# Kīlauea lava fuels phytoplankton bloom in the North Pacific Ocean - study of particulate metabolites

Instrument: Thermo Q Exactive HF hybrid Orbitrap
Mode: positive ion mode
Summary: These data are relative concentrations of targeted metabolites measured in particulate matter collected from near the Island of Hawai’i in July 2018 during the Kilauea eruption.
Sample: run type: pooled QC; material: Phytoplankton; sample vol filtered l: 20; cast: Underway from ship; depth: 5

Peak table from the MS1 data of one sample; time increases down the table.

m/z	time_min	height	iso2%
138.9065	0.92	8.4e4	-
110.0604	0.92	6.2e4	-
120.0238	0.93	8.6e5	-
208.1002	0.93	1.7e5	-
253.0562	0.93	1.2e5	-
265.0157	0.93	9.6e4	-
256.9840	0.93	8.0e4	-
306.8518	0.93	6.0e4	-
103.0507	0.93	5.9e4	-
192.1052	0.93	4.4e5	-
198.1489	0.93	1.7e5	-
252.1630	0.93	9.6e4	-
160.0178	0.93	8.7e4	-
106.0655	0.93	8.4e4	-
135.1169	0.93	8.4e4	-
215.9833	0.93	6.4e4	-
186.1489	0.93	6.2e4	-
167.9673	0.93	5.7e4	-
101.0533	0.93	5.6e4	-
199.1806	0.93	5.1e4	-
135.9702	0.93	5.0e4	-
233.0995	0.94	2.9e5	-
223.0966	0.94	2.1e5	-
262.9327	0.94	7.8e4	-
125.9644	0.94	7.4e4	-
278.9009	0.94	7.4e4	-
222.9197	0.94	7.0e4	-
99.9803	0.94	5.4e4	-
190.8482	0.94	4.9e4	-
438.1598	0.94	3.8e5	-
361.1606	0.94	1.3e5	-
450.1388	0.94	8.1e4	-
268.8721	0.94	7.3e4	-
154.0362	0.94	6.8e4	-
284.8496	0.94	4.8e4	-
414.1621	0.95	1.9e5	-
238.0935	0.95	1.6e5	-
165.0677	0.95	1.3e5	-
270.9643	0.95	1.3e5	-
310.1761	0.95	1.1e5	-
226.8909	0.95	8.3e4	-
152.9471	0.95	6.6e4	-
165.0702	0.95	6.6e4	-
193.0681	0.96	1.9e5	-
385.1290	0.96	1.4e5	-
170.0653	0.96	7.3e4	-
313.9104	0.96	7.0e4	-
239.9666	0.96	6.6e4	-
175.9131	0.96	6.5e4	-
296.9654	0.96	6.4e4	-
317.1344	0.96	9.1e5	-
202.9972	0.96	5.3e5	-
247.1289	0.96	4.2e5	-
233.1244	0.96	1.4e5	-
260.9356	0.96	1.1e5	-
267.9176	0.96	1.1e5	-
332.9550	0.96	9.2e4	-
393.7147	0.96	9.1e4	-
292.8852	0.96	5.7e4	-
233.9669	0.96	5.4e4	-
128.0707	0.96	4.5e4	-
177.0546	0.97	3.0e5	-
202.0839	0.97	1.2e5	-
197.1222	0.97	7.3e4	-
167.0686	0.97	5.2e4	-
240.1091	0.97	3.5e5	-
301.1394	0.97	2.1e5	-
286.9367	0.97	9.5e4	-
241.9995	0.97	8.1e4	-
224.0117	0.97	7.9e4	-
131.5335	0.97	7.8e4	-
276.9079	0.97	7.7e4	-
228.0800	0.97	5.9e4	-
154.9669	0.97	5.7e4	-
278.9050	0.97	5.6e4	-
108.9586	0.97	5.2e4	-
107.0495	0.97	5.1e4	-
214.1154	0.97	4.4e4	-
123.0440	0.98	7.9e5	-
119.0494	0.98	4.0e5	-
147.0440	0.98	3.6e5	-
91.0547	0.98	2.9e5	-
139.0754	0.98	2.7e5	-
203.1391	0.98	2.6e5	-
204.0632	0.98	1.2e5	-
226.0451	0.98	1.1e5	-
271.9163	0.98	6.4e4	-
195.1016	0.98	6.3e4	-
98.9618	0.98	5.4e4	-
132.9776	0.98	4.7e4	-
110.5220	0.98	5.0e5	-
99.0141	0.98	2.5e5	-
185.1648	0.98	1.7e5	-
317.1708	0.98	1.2e5	-
331.1864	0.98	1.0e5	-
378.0967	0.98	1.0e5	-
102.0554	0.98	9.4e4	-
194.1394	0.98	9.2e4	-
266.0336	0.98	9.1e4	-
229.1548	0.98	8.6e4	-
